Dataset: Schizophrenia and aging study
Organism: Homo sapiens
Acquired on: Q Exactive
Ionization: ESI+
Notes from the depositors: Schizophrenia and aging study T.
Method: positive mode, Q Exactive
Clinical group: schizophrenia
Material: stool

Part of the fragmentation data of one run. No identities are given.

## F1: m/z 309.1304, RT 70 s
strong (>30%): 309.1305
medium (5-30%): 84.0808 111.0441 167.0815 192.1020 211.1077 236.0079 248.0918 293.1131
weak (<5%): 60.9955 166.0863 219.0521 227.8807 280.7559

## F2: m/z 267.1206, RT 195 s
strong (>30%): 267.1204
medium (5-30%): 83.0492 91.8877 93.0698 107.0856 123.0806 135.0801 149.0965 177.0546 245.0471 249.1475 251.1275
weak (<5%): 95.0488 233.1168

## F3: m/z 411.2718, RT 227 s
strong (>30%): 411.2715
medium (5-30%): 55.0546 70.0653 91.8890 95.0855 107.0493 109.1011 126.0917 133.1013 184.1336 288.1235 319.1650 319.9537 351.2505

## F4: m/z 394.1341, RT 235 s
strong (>30%): 394.1340
medium (5-30%): 107.0492 119.0857 133.0650 333.2036
weak (<5%): 91.9393 93.0696 95.0856 107.1065 119.1587 121.9891 125.0213 155.0706 363.1663

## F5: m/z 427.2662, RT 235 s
strong (>30%): 427.2663
medium (5-30%): 91.8884 95.0856
weak (<5%): 58.0655 59.0495 84.0809 109.1011 121.1012 151.0758 224.0918 261.9236 356.7600 359.0742 413.7534

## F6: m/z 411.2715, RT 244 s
strong (>30%): 411.2711
medium (5-30%): 69.0703 81.0699 91.0541 93.0699 95.0855 97.0647 107.0492 107.0855 137.0596 224.0913 270.1335 351.2499 359.1837

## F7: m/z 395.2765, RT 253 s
strong (>30%): 395.2767
medium (5-30%): 81.0700 95.0855 121.1014 343.2273
weak (<5%): 96.0443 107.0490 107.0856 123.0416 127.0948 137.0600 138.0514 145.1014 155.0703

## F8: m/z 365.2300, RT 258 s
strong (>30%): 365.2295
medium (5-30%): 90.9766 91.8899 122.0962 150.0916 194.1181 275.1749 305.2084 306.7563 309.8232
weak (<5%): 98.0600 105.0699 184.1346 311.3699

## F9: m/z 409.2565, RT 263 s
strong (>30%): 409.2561
medium (5-30%): 72.0810 90.9767 114.0916 275.1230
weak (<5%): 81.0703 89.0596 107.0858 109.1014 269.1337 272.1723 294.2602

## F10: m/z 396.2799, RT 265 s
strong (>30%): 396.2804
medium (5-30%): 67.0546 81.0699 89.0596 91.8897 107.0857 123.0805 133.0862 155.0699 161.1325 195.1229 251.9309 309.3159 343.1920

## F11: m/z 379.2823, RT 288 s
strong (>30%): 379.2816
medium (5-30%): 67.0545 71.0857 81.0701 90.9766 91.8894 95.0855 99.0804 107.0854 121.1012
weak (<5%): 57.0340 249.1144 293.3039 369.3913

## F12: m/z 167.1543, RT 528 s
strong (>30%): 84.9597
medium (5-30%): 102.9702 167.1543
weak (<5%): 120.9809 143.9969

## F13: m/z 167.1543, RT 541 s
strong (>30%): 84.9597
medium (5-30%): 102.9703 120.9809 143.9969 167.1542
weak (<5%): 128.0194
